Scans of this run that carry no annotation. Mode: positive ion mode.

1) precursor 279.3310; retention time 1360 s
mass = [149.1508, 201.1227, 205.1275, 219.1402, 223.0855, 243.1793, 270.1481]
rel = [1.000, 0.302, 0.506, 0.879, 0.042, 0.071, 0.088]

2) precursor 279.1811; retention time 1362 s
mass = [149.0981, 167.1722, 201.1160, 205.0941, 219.1242, 233.2229, 256.0235]
rel = [0.491, 0.042, 0.144, 0.297, 1.000, 0.059, 0.021]

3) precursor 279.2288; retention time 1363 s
mass = [149.0999, 201.1002, 203.9919, 205.1570, 219.1269, 233.2108, 255.9608, 260.2731, 261.1483, 263.0544]
rel = [0.725, 0.282, 0.021, 0.303, 1.000, 0.055, 0.054, 0.031, 0.095, 0.049]

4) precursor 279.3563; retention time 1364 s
mass = [149.1444, 163.0857, 167.0856, 191.2108, 195.1167, 201.1770, 205.1520, 219.1070, 233.2428, 261.2734]
rel = [0.703, 0.029, 0.041, 0.046, 0.040, 0.157, 0.320, 1.000, 0.041, 0.022]

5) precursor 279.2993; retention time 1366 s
mass = [149.0424, 165.1485, 201.1339, 205.1679, 218.2732, 219.1396, 220.0227, 243.1171, 250.3043]
rel = [0.574, 0.024, 0.192, 0.107, 0.051, 1.000, 0.022, 0.092, 0.035]

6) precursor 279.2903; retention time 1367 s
mass = [149.0924, 167.1287, 169.1792, 191.0232, 201.1426, 205.1467, 219.1695, 232.9606, 238.0230]
rel = [0.818, 0.067, 0.020, 0.020, 0.095, 0.483, 1.000, 0.028, 0.059]

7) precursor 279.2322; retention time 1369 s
mass = [149.1611, 191.2107, 201.1225, 205.1100, 211.0857, 219.1224, 251.2732]
rel = [0.608, 0.032, 0.085, 0.407, 0.039, 1.000, 0.025]

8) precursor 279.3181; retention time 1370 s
mass = [149.1133, 191.2139, 201.1062, 205.1147, 219.1177, 237.1494, 261.0577]
rel = [0.529, 0.062, 0.212, 0.184, 1.000, 0.054, 0.041]

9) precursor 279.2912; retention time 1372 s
mass = [149.1120, 163.1481, 201.0980, 204.1184, 205.1373, 219.1305, 250.2734, 261.1483]
rel = [0.654, 0.020, 0.114, 0.038, 0.319, 1.000, 0.040, 0.023]

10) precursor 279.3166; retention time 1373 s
mass = [149.1353, 167.0807, 201.1683, 205.0131, 218.2429, 219.1108, 238.0229, 243.1820, 253.0859]
rel = [0.352, 0.057, 0.058, 0.130, 0.022, 1.000, 0.025, 0.023, 0.020]

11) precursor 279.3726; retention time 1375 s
mass = [149.1176, 165.0547, 187.1171, 201.1270, 205.1369, 219.1417, 223.1131, 243.1170, 260.2421, 261.1401]
rel = [0.302, 0.031, 0.047, 0.070, 0.185, 1.000, 0.051, 0.061, 0.083, 0.047]

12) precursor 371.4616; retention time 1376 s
mass = [131.1169, 143.0869, 147.1511, 199.2099, 203.1797, 223.2426, 241.2558, 247.1797, 259.2727, 268.9608, 282.2734, 285.9607, 312.0544, 334.3670, 355.1699]
rel = [0.029, 0.073, 1.000, 0.023, 0.030, 0.064, 0.388, 0.116, 0.791, 0.022, 0.051, 0.056, 0.032, 0.035, 0.027]

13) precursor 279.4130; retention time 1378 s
mass = [149.1142, 173.0782, 194.1167, 200.9998, 201.2178, 205.1031, 219.1098]
rel = [0.484, 0.031, 0.027, 0.035, 0.045, 0.304, 1.000]

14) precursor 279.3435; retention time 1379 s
mass = [149.1538, 201.0477, 204.9544, 215.2419, 219.1214, 233.1394]
rel = [0.347, 0.101, 0.030, 0.024, 1.000, 0.022]

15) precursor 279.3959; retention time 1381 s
mass = [149.1286, 201.0540, 205.1701, 215.1171, 219.1179, 222.2419, 223.1482, 237.1733, 243.0337, 255.9916]
rel = [0.479, 0.082, 0.151, 0.029, 1.000, 0.037, 0.023, 0.031, 0.028, 0.020]

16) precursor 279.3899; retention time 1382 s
mass = [149.1358, 191.1792, 201.0941, 205.0952, 219.1302]
rel = [0.458, 0.026, 0.116, 0.133, 1.000]

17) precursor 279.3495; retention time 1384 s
mass = [149.1066, 201.1090, 205.1343, 219.1263, 221.1789]
rel = [0.543, 0.213, 0.487, 1.000, 0.024]

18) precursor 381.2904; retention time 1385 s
mass = [145.1057, 161.1958, 163.2004, 173.2089, 179.1852, 181.1857, 187.1084, 197.2220, 199.1487, 201.1645, 215.1987, 225.1903, 233.2104, 243.1889, 247.2562, 261.2083, 275.2396, 293.2345]
rel = [0.111, 0.132, 0.179, 0.129, 0.147, 0.189, 0.130, 0.261, 0.216, 0.245, 1.000, 0.239, 0.108, 0.628, 0.094, 0.503, 0.192, 0.146]

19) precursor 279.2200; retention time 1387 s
mass = [149.1470, 159.1590, 163.0856, 201.1335, 205.1179, 219.1700, 219.9607]
rel = [0.801, 0.028, 0.023, 0.151, 0.179, 1.000, 0.021]

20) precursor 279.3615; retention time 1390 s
mass = [149.0970, 201.0274, 205.1469, 218.8393, 219.1495, 220.1483, 223.0857]
rel = [0.789, 0.084, 0.158, 0.022, 1.000, 0.041, 0.041]

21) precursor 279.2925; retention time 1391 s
mass = [149.1427, 167.1169, 201.1060, 205.0802, 205.2198, 216.2420, 219.1365, 221.2109]
rel = [0.477, 0.024, 0.184, 0.155, 0.043, 0.041, 1.000, 0.037]

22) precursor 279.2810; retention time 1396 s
mass = [149.0948, 201.1396, 205.1487, 215.0811, 219.1226, 233.0855, 263.2419]
rel = [0.532, 0.059, 0.266, 0.024, 1.000, 0.028, 0.036]

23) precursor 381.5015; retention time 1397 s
mass = [163.1374, 165.1039, 173.1724, 181.1783, 197.1983, 201.1460, 215.1851, 217.0294, 221.1776, 225.1374, 233.2045, 243.1659, 261.2020, 279.1625, 293.0775, 335.8305, 363.3161, 379.2854]
rel = [0.104, 0.073, 0.097, 0.274, 0.273, 0.178, 0.240, 0.087, 0.110, 0.372, 0.165, 1.000, 0.591, 0.071, 0.115, 0.072, 0.155, 0.085]

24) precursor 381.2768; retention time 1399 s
mass = [145.1883, 155.1485, 173.1618, 179.1858, 181.1766, 187.1446, 197.1989, 199.1733, 201.2048, 205.2411, 215.1694, 217.2740, 225.1642, 243.1871, 247.1946, 261.1892, 275.1511, 279.1611]
rel = [0.141, 0.114, 0.164, 0.167, 0.260, 0.179, 0.519, 0.232, 0.294, 0.144, 1.000, 0.115, 0.533, 0.946, 0.128, 0.877, 0.371, 0.116]

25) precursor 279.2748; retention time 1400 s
mass = [149.1312, 201.1593, 205.1343, 219.1475, 223.1480, 243.1169, 250.0860, 250.8981, 261.1257, 262.1170]
rel = [0.649, 0.185, 0.172, 1.000, 0.024, 0.053, 0.027, 0.053, 0.063, 0.031]

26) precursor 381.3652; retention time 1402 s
mass = [159.1646, 161.1250, 169.1619, 173.2040, 179.1515, 181.1610, 187.1711, 197.1619, 199.1832, 201.1738, 215.2041, 225.1612, 243.1470, 247.1630, 261.1987, 275.1774, 293.2680, 363.3555]
rel = [0.093, 0.124, 0.202, 0.193, 0.126, 0.164, 0.231, 0.395, 0.224, 0.259, 0.547, 0.248, 1.000, 0.091, 0.860, 0.232, 0.170, 0.100]

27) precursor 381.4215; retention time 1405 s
mass = [128.1705, 179.1585, 181.1725, 189.2260, 197.1828, 199.1558, 201.1136, 215.1584, 217.1618, 219.1928, 225.1429, 233.1849, 243.1459, 247.2316, 257.1313, 261.1783, 275.2480, 293.2491]
rel = [0.073, 0.105, 0.277, 0.077, 0.491, 0.278, 0.159, 0.736, 0.220, 0.115, 0.452, 0.085, 1.000, 0.140, 0.090, 0.374, 0.257, 0.078]

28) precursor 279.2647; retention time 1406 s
mass = [149.1536, 173.2108, 201.1185, 204.8389, 205.1227, 219.1168, 225.1486, 256.0336, 261.1790]
rel = [0.557, 0.045, 0.126, 0.069, 0.127, 1.000, 0.065, 0.091, 0.049]

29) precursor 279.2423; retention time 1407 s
mass = [149.1120, 201.1525, 204.2132, 205.0954, 215.2003, 219.1317, 233.2114, 255.9608, 261.1834]
rel = [0.492, 0.096, 0.055, 0.305, 0.028, 1.000, 0.027, 0.028, 0.096]

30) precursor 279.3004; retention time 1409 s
mass = [149.1477, 201.0596, 205.1188, 219.1450, 223.2436]
rel = [0.447, 0.096, 0.191, 1.000, 0.034]

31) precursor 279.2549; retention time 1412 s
mass = [149.1203, 159.0545, 191.1482, 201.1404, 204.0878, 205.1352, 218.8397, 219.1391, 220.1479, 223.2419, 237.1481, 243.2732, 261.1830]
rel = [0.784, 0.094, 0.080, 0.141, 0.046, 0.349, 0.056, 1.000, 0.031, 0.063, 0.020, 0.050, 0.122]

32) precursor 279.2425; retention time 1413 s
mass = [149.1321, 187.1796, 201.1380, 204.9335, 205.2005, 219.1331, 255.8981, 257.9617, 261.2043]
rel = [0.556, 0.032, 0.102, 0.065, 0.149, 1.000, 0.030, 0.020, 0.072]

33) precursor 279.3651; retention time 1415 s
mass = [149.1537, 191.0192, 201.0935, 203.9603, 205.0860, 219.1452, 223.1439, 243.0967]
rel = [0.392, 0.020, 0.219, 0.020, 0.208, 1.000, 0.021, 0.042]

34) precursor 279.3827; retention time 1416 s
mass = [149.1337, 197.2117, 201.1577, 204.8912, 205.1560, 219.1256, 220.1795, 225.2731]
rel = [0.410, 0.028, 0.138, 0.058, 0.198, 1.000, 0.025, 0.035]

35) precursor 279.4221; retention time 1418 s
mass = [149.1240, 150.0726, 167.1796, 191.0860, 201.1571, 205.1004, 205.2314, 219.1199, 223.2421]
rel = [0.580, 0.032, 0.021, 0.021, 0.058, 0.136, 0.036, 1.000, 0.025]

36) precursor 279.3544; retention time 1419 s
mass = [149.1324, 161.1482, 191.0991, 201.1816, 205.0916, 217.2106, 219.1260, 233.0772, 235.9920, 261.1897]
rel = [0.747, 0.030, 0.031, 0.096, 0.328, 0.025, 1.000, 0.026, 0.024, 0.066]

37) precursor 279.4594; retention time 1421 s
mass = [149.1301, 173.2184, 187.0232, 201.0953, 205.1132, 219.1174, 221.1484, 223.1620, 233.1483, 249.1171, 261.2106]
rel = [0.606, 0.053, 0.024, 0.339, 0.420, 1.000, 0.032, 0.053, 0.059, 0.021, 0.025]

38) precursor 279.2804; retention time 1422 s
mass = [149.0986, 167.0168, 201.1160, 204.9979, 205.2253, 217.0546, 219.1327, 251.2420]
rel = [0.519, 0.040, 0.048, 0.198, 0.182, 0.037, 1.000, 0.035]

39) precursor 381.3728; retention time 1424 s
mass = [163.1361, 169.2101, 181.1814, 197.2083, 199.2161, 201.1375, 203.2217, 205.2100, 215.1468, 225.1440, 243.1877, 247.2617, 261.1858, 275.1716, 279.1905, 293.2154, 331.3051, 364.1539]
rel = [0.113, 0.196, 0.220, 0.411, 0.154, 0.278, 0.122, 0.130, 0.780, 0.355, 1.000, 0.117, 0.864, 0.236, 0.094, 0.126, 0.075, 0.109]

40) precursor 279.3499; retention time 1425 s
mass = [149.0763, 167.2043, 201.1087, 205.1218, 215.1481, 219.1470, 243.1650]
rel = [0.611, 0.026, 0.145, 0.281, 0.033, 1.000, 0.034]

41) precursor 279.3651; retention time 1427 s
mass = [149.0870, 161.1169, 201.0780, 204.7733, 205.1579, 215.1799, 219.1121]
rel = [0.425, 0.028, 0.078, 0.039, 0.161, 0.040, 1.000]

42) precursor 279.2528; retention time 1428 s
mass = [149.1251, 163.1170, 201.1259, 204.7902, 205.1074, 219.1146, 243.0855, 256.0360]
rel = [0.739, 0.030, 0.141, 0.108, 0.317, 1.000, 0.023, 0.055]

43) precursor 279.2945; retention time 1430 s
mass = [149.1328, 195.2108, 201.0832, 205.1114, 219.1315, 222.8983, 223.1531]
rel = [0.619, 0.061, 0.078, 0.157, 1.000, 0.024, 0.036]

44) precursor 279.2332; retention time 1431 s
mass = [149.1320, 201.1371, 205.1771, 217.2420, 219.1176, 235.2421, 261.1568]
rel = [0.476, 0.058, 0.161, 0.027, 1.000, 0.033, 0.032]

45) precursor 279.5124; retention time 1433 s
mass = [149.1188, 179.1177, 201.1752, 205.1618, 219.0799, 219.9716, 237.2420, 247.3044, 262.0546, 274.8993]
rel = [0.857, 0.050, 0.153, 0.235, 1.000, 0.043, 0.025, 0.037, 0.042, 0.023]

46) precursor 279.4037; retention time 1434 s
mass = [149.1214, 167.1168, 169.1169, 201.1769, 205.0586, 219.1440, 254.0229]
rel = [0.414, 0.023, 0.035, 0.092, 0.187, 1.000, 0.022]

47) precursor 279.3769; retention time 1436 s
mass = [149.1316, 167.1721, 201.0843, 204.2558, 205.1365, 219.1140, 223.1271, 237.0856, 243.1169, 261.2141]
rel = [0.711, 0.037, 0.105, 0.026, 0.279, 1.000, 0.039, 0.030, 0.022, 0.025]

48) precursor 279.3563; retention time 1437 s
mass = [149.1170, 201.2030, 205.1587, 219.1236, 222.2731, 242.2732, 243.1728, 261.2737]
rel = [0.314, 0.052, 0.251, 1.000, 0.025, 0.022, 0.047, 0.056]

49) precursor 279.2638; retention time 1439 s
mass = [141.1482, 149.1496, 173.1737, 201.1155, 205.1693, 219.1350, 222.2733, 233.1084, 243.2324]
rel = [0.025, 0.881, 0.024, 0.096, 0.213, 1.000, 0.031, 0.069, 0.056]

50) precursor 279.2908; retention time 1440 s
mass = [149.1055, 167.1131, 197.1481, 201.1211, 205.0781, 207.2104, 219.1180, 243.1219, 261.0546]
rel = [0.798, 0.048, 0.035, 0.143, 0.132, 0.034, 1.000, 0.042, 0.081]

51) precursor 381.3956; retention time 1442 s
mass = [161.1433, 163.1184, 169.1255, 171.1593, 181.1970, 197.2167, 199.2482, 201.1515, 215.1824, 225.1676, 233.1946, 243.2069, 247.2168, 261.1679, 275.2073, 279.1826, 293.2347, 363.1884]
rel = [0.077, 0.062, 0.142, 0.062, 0.297, 0.268, 0.187, 0.088, 0.789, 0.398, 0.141, 1.000, 0.137, 0.593, 0.303, 0.129, 0.107, 0.097]

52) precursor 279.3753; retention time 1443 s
mass = [149.1293, 201.1241, 205.1247, 219.1090, 243.1599, 249.9606, 261.1483, 274.0544, 274.7772]
rel = [0.597, 0.203, 0.367, 1.000, 0.110, 0.030, 0.041, 0.029, 0.026]

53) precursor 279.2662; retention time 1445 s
mass = [149.1213, 179.1793, 194.0543, 205.0501, 205.2013, 219.1038, 225.2104, 233.1780, 243.3045, 261.1509]
rel = [0.587, 0.029, 0.023, 0.235, 0.085, 1.000, 0.031, 0.022, 0.092, 0.070]

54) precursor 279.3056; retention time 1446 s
mass = [137.1795, 149.1245, 163.1479, 167.1483, 191.0878, 195.2421, 201.1777, 205.1373, 215.1171, 219.1287, 260.2733, 261.2272]
rel = [0.051, 0.702, 0.022, 0.064, 0.048, 0.036, 0.174, 0.139, 0.030, 1.000, 0.037, 0.061]

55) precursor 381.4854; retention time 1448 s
mass = [163.1989, 173.1696, 181.1387, 187.2079, 193.1817, 197.1606, 199.2373, 201.1455, 215.1919, 221.1729, 225.1671, 233.2421, 243.1661, 247.1981, 261.1714, 275.2269, 279.2566, 293.1690]
rel = [0.090, 0.116, 0.197, 0.178, 0.079, 0.134, 0.235, 0.172, 0.553, 0.092, 0.284, 0.061, 1.000, 0.127, 0.761, 0.336, 0.092, 0.225]

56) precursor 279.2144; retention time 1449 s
mass = [149.1207, 167.2109, 177.1795, 201.1013, 205.1068, 219.1234, 243.1794, 252.7732]
rel = [1.000, 0.029, 0.035, 0.221, 0.163, 0.908, 0.042, 0.044]

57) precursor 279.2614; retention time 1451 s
mass = [149.1250, 201.1359, 205.1631, 215.2419, 219.0979, 223.2106, 243.3020, 261.1874]
rel = [0.976, 0.105, 0.460, 0.024, 1.000, 0.042, 0.134, 0.075]

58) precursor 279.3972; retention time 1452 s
mass = [148.1794, 149.1039, 189.1794, 191.0948, 194.0856, 201.1351, 205.1112, 215.1792, 219.1374, 243.1962]
rel = [0.027, 0.849, 0.040, 0.032, 0.037, 0.218, 0.273, 0.025, 1.000, 0.077]

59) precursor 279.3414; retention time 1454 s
mass = [149.1615, 201.0852, 204.9500, 205.1562, 219.0846, 220.1628, 232.9920, 243.1578]
rel = [0.457, 0.068, 0.130, 0.175, 1.000, 0.037, 0.023, 0.050]

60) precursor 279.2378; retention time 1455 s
mass = [149.1332, 201.1994, 205.1409, 219.1454, 240.8979, 258.2420]
rel = [0.600, 0.111, 0.356, 1.000, 0.027, 0.055]

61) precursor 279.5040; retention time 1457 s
mass = [149.1540, 201.1174, 205.1017, 219.1686, 220.1791, 221.1168, 240.9926]
rel = [0.508, 0.140, 0.425, 1.000, 0.028, 0.021, 0.035]

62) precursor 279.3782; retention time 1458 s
mass = [149.0778, 165.1042, 201.1362, 205.1479, 219.1107, 223.1860, 233.2344]
rel = [0.440, 0.028, 0.138, 0.229, 1.000, 0.021, 0.028]

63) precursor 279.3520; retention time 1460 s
mass = [149.1053, 191.1480, 201.0641, 205.1006, 215.1483, 219.1653, 223.1170, 243.1480]
rel = [1.000, 0.027, 0.191, 0.395, 0.032, 0.542, 0.022, 0.020]

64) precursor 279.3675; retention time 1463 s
mass = [119.0853, 149.1194, 162.9658, 201.1302, 205.1834, 219.1800, 223.1349, 243.2972]
rel = [0.027, 1.000, 0.044, 0.161, 0.393, 0.904, 0.042, 0.049]

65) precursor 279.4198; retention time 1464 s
mass = [109.1483, 149.1158, 191.1792, 201.0682, 205.1943, 219.1198, 225.2420, 233.0455, 237.9800, 243.2732]
rel = [0.050, 0.543, 0.021, 0.123, 0.301, 1.000, 0.053, 0.066, 0.039, 0.025]

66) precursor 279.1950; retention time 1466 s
mass = [147.1793, 149.1428, 201.1245, 205.1106, 209.1174, 211.1484, 219.1129, 223.0857, 233.1793, 261.0864]
rel = [0.031, 0.205, 0.177, 0.346, 0.025, 0.028, 1.000, 0.080, 0.039, 0.089]

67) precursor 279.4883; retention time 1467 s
mass = [149.1398, 175.2105, 201.1567, 205.1275, 219.1224, 220.1169, 221.0234]
rel = [0.581, 0.025, 0.101, 0.296, 1.000, 0.023, 0.061]

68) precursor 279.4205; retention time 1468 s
mass = [124.1482, 149.1048, 173.0855, 201.0658, 205.1136, 215.2419, 219.1202, 261.2177]
rel = [0.095, 0.384, 0.031, 0.197, 0.294, 0.031, 1.000, 0.031]

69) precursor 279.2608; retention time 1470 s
mass = [149.1343, 191.1421, 201.0415, 205.1186, 215.2733, 219.1393, 223.1481]
rel = [0.579, 0.055, 0.082, 0.339, 0.042, 1.000, 0.025]

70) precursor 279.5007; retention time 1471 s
mass = [149.1381, 151.8358, 201.0994, 205.0828, 205.2159, 219.1083, 243.2641, 251.0154]
rel = [0.419, 0.031, 0.241, 0.143, 0.030, 1.000, 0.030, 0.051]

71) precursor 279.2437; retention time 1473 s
mass = [149.0988, 187.1794, 201.0815, 204.1191, 204.9991, 205.2193, 219.1263, 220.2426, 248.2108, 250.3044, 251.1796, 255.9921, 261.1932]
rel = [0.686, 0.031, 0.208, 0.060, 0.259, 0.163, 1.000, 0.052, 0.026, 0.056, 0.025, 0.029, 0.081]

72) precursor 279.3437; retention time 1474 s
mass = [149.0850, 179.1478, 201.1411, 205.2005, 219.1160, 243.2338, 260.0862, 261.1744]
rel = [0.884, 0.025, 0.108, 0.295, 1.000, 0.125, 0.056, 0.054]

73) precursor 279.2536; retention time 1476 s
mass = [135.1478, 149.0897, 173.1605, 187.0543, 201.0696, 205.1582, 219.1433, 243.2645]
rel = [0.041, 0.738, 0.021, 0.024, 0.171, 0.161, 1.000, 0.107]

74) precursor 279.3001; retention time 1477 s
mass = [149.1061, 187.2419, 201.1158, 205.1096, 219.1183, 222.2418, 243.2048, 251.1794, 261.3285]
rel = [0.558, 0.028, 0.145, 0.188, 1.000, 0.028, 0.052, 0.047, 0.025]

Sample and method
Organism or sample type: Chlosyne lacinia
Method: positive mode, ion trap
Extract: methanol:water 7:3
Material: pupae
Study: C.lacinia e T. diversifolia
Tags: LC-MS, Chlosyne lacinia, Tithonia diversifolia
